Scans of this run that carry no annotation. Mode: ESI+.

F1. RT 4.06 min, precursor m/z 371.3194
>10%: [59.0632; 116.9671; 129.0549; 134.9832; 195.0368; 250.9931; 268.2644; 310.9980; 312.3299; 329.0062]

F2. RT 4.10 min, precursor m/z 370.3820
>10%: [59.0631; 325.3322; 353.3419; 370.3809]
<10%: [312.3319; 325.2888; 335.2914; 353.2383; 353.2645; 353.3076]

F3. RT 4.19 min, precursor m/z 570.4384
>10%: [177.0911; 371.2209; 489.4682; 517.4611; 553.4833; 570.4409]
<10%: [133.0667; 133.0850; 535.4698; 553.4240]

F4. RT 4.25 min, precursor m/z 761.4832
>10%: [219.1748; 744.4520; 761.4918]
<10%: [179.1058; 184.0754; 203.1425; 688.3881]

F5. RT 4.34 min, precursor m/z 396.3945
>10%: [59.0625; 101.0598; 149.0237; 379.2176; 396.3940]
<10%: [113.1338; 249.0746; 261.1505; 379.2702; 379.3173]

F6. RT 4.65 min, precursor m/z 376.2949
>10%: [182.1866; 256.9709; 359.3048; 359.3228; 376.2978]
<10%: [57.0732; 95.0874; 100.1110; 359.1623; 359.2573]

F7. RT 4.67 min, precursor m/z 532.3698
>10%: [116.9679; 195.0356; 532.3689]

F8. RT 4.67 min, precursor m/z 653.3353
>10%: [447.1802; 653.3333]
<10%: [353.1867; 383.1996; 391.1111; 447.1640; 459.2185; 549.2437; 636.4033]

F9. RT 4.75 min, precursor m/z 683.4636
>10%: [622.3086; 623.3088; 623.3273; 683.4678]
<10%: [59.0643; 532.2725; 532.2911; 563.2895; 567.2667; 624.4445]

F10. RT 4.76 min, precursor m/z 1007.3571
>10%: [895.2281; 951.2963; 1007.3545]
<10%: [479.0828; 621.3110]

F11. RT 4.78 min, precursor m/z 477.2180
>10%: [215.1416; 223.0523; 271.2059; 279.1140; 305.0322; 335.1756; 361.0978; 417.1587]
<10%: [205.0462; 213.1638]

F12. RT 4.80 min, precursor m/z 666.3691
>10%: [509.1846; 621.3091; 666.3668]
<10%: [335.1767; 433.1530; 453.1216; 565.2468]

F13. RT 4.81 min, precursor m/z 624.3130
>10%: [511.1929; 512.1942; 568.2570; 624.3181]
<10%: [223.0522; 224.0545; 280.1165; 455.1284; 456.1301; 567.2508]

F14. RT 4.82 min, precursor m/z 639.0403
>10%: [453.1225; 509.1846; 510.1882; 565.2476; 566.2507; 621.3089; 622.3114]
<10%: [279.1149; 335.1774; 454.1265]

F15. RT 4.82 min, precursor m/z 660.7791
>10%: [184.0718; 223.0559; 272.2096; 453.1226; 454.1269; 509.1845; 510.1914; 566.2507; 621.2989; 622.3179]

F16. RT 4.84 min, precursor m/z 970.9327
>10%: [509.1816; 621.3058; 622.3142; 638.3339; 683.2271; 970.9263]
<10%: [565.2378; 643.2882; 660.3865; 660.8983]

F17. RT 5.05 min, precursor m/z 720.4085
>10%: [720.4124]
<10%: [55.0565; 83.0874; 100.1143; 184.0722; 465.3397; 466.3540; 509.1996; 621.3110]

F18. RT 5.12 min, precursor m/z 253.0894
>10%: [59.0629; 116.9680; 195.0360; 253.0885]
<10%: [88.9372; 114.9516; 134.9774; 152.9900]

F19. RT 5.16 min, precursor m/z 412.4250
>10%: [59.0519; 59.0630; 87.0456; 175.1336; 195.0380; 310.9767; 395.2248; 395.2688; 395.3830; 412.4225]

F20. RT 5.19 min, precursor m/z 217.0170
>10%: [155.0708; 173.0801; 217.0203]
<10%: [55.0569; 101.0566; 111.0402; 115.9662; 127.0784; 133.9740; 175.9875]

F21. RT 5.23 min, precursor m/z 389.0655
>10%: [116.9687; 195.0366; 371.0539]
<10%: [134.9790; 389.0662]

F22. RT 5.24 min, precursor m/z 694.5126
>10%: [492.4790; 579.5292; 694.5189]
<10%: [346.0072; 458.4210; 474.4751; 492.4939; 664.9813]

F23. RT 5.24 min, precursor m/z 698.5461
>10%: [515.4589; 638.4404; 639.4538]
<10%: [475.4716; 493.4860; 514.4525; 514.4706]

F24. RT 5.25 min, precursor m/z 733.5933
>10%: [184.0738; 675.5432; 733.5883]

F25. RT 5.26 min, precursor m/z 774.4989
>10%: [591.4366; 715.4253; 774.5039]
<10%: [184.0731; 569.4633; 739.5660]

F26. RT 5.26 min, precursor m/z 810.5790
>10%: [184.0736; 752.5211]
<10%: [616.1659; 616.1941; 750.4603]

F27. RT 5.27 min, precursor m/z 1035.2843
>10%: [479.0818; 638.4534; 639.4637; 697.5134; 698.5125; 698.5386; 895.2181; 895.2353; 965.3101]
<10%: [895.1807]

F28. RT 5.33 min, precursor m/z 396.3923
>10%: [59.0627; 101.0605; 149.0234; 249.0797; 379.2163; 379.3207; 396.3936]
<10%: [55.0589; 261.1465; 361.2417]

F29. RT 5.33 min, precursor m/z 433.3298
>10%: [71.0853; 85.1037; 116.9724; 127.1554; 135.0805; 149.0242; 195.0366; 289.1815; 329.1715; 416.2225]

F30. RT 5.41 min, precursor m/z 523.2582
>10%: [159.0198; 159.0822; 523.2629]
<10%: [107.0497; 117.0693; 129.0659; 131.0480; 131.0851; 141.0686; 215.0841]

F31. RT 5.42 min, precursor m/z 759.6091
>10%: [184.0734; 701.5614]
<10%: [618.4622]

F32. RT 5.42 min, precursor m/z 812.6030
>10%: [184.0750; 754.5394; 812.5938]
<10%: [232.1205; 703.5097; 795.4540]

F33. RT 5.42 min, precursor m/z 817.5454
>10%: [219.1738; 564.3428; 688.3965; 744.4621; 782.5052; 817.5406]
<10%: [217.1585; 346.1789; 632.3248; 757.4833]

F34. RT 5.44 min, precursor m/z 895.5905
>10%: [184.0733; 701.5569; 895.5880]

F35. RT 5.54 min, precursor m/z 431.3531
>10%: [116.9679; 165.0911; 166.0921; 167.0702; 195.0363; 237.0823]
<10%: [178.0944; 205.1228; 207.1026; 413.3397]

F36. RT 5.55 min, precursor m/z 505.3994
>10%: [59.0633; 444.9843; 505.3980]
<10%: [470.3617]

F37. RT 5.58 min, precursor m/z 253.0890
>10%: [59.0633; 116.9676; 195.0366]
<10%: [88.9374; 114.9510; 134.9785; 152.9880; 253.0904]

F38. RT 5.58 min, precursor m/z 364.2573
>10%: [162.9463; 355.2472; 364.2557]
<10%: [86.1009; 151.0908; 250.2529; 329.2417; 329.2596]

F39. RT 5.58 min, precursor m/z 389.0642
>10%: [116.9682; 195.0356; 371.0537]
<10%: [134.9780; 152.9878; 329.0061; 389.0660]

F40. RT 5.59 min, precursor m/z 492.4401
>10%: [251.0490; 307.1073; 363.1759; 419.2357; 419.2540; 429.3722; 429.3993; 447.3404; 475.2958; 492.4417]

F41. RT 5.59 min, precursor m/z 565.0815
>10%: [195.0370; 329.0039; 371.0536; 565.0817]
<10%: [116.9688; 203.1470; 268.9471; 310.9994; 329.0237; 329.2852]

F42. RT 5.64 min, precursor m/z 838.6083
>10%: [184.0728; 780.5513]
<10%: [779.5289]

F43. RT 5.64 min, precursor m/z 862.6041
>10%: [184.0724; 804.5555; 862.6089]

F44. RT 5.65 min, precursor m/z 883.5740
>10%: [184.0731; 689.5604]

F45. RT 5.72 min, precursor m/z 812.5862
>10%: [184.0733; 754.5341; 812.5923]

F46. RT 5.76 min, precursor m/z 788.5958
>10%: [184.0736; 730.5375; 788.5959]

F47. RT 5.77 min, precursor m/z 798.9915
>10%: [411.0555]

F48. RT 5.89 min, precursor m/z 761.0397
>10%: [184.0734; 703.5753; 756.5410; 761.0396]
<10%: [478.3276; 502.5014; 520.5115; 524.3170; 632.9159; 682.4519]

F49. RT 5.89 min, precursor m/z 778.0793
>10%: [184.0732; 719.4741; 756.5471; 757.5601; 758.5636]
<10%: [125.0028; 185.0741; 595.4743; 719.4412; 725.5659]

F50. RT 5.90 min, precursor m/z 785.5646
>10%: [184.0740; 725.5552; 780.5557; 785.5726]
<10%: [185.0760; 186.0784; 187.0806; 542.4948; 666.4798; 780.5937]

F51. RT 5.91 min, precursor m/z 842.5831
>10%: [184.0739; 659.4050; 783.4418; 783.5434; 784.5695; 842.5869]
<10%: [185.0785; 633.3536; 782.5355; 783.5825]

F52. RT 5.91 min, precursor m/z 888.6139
>10%: [627.5338; 628.5425; 830.5679]
<10%: [184.0741; 341.2970]

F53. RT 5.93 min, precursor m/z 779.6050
>10%: [184.0747; 596.4509; 596.4789; 619.4804; 719.4683; 720.4677; 756.5554; 771.0327]
<10%: [720.4371; 743.4676]

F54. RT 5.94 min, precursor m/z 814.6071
>10%: [184.0735; 756.5544; 814.6034]

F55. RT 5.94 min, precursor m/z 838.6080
>10%: [184.0739; 780.5540; 838.6083]

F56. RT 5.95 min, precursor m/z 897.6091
>10%: [184.0728; 703.5753; 897.6063]

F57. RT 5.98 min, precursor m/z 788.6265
>10%: [184.0736; 780.5501; 788.6274]
<10%: [647.5026; 730.5414]

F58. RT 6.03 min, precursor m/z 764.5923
>10%: [184.0736; 623.5058; 706.5370]
<10%: [703.5676; 704.5779; 756.5533]

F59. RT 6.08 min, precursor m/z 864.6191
>10%: [184.0740; 806.5715; 864.6235]

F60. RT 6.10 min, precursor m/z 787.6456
>10%: [184.0729; 729.5907]
<10%: [185.0761; 524.3185; 727.5627]

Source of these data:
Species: Homo sapiens
Study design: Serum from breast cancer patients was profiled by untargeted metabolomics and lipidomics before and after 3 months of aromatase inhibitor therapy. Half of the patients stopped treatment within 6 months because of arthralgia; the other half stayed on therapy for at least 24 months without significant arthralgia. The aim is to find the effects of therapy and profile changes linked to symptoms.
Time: baseline
Treatment: before aromatase inhibitor therapy
Clinical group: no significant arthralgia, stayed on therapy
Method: positive mode
Material: serum
Title: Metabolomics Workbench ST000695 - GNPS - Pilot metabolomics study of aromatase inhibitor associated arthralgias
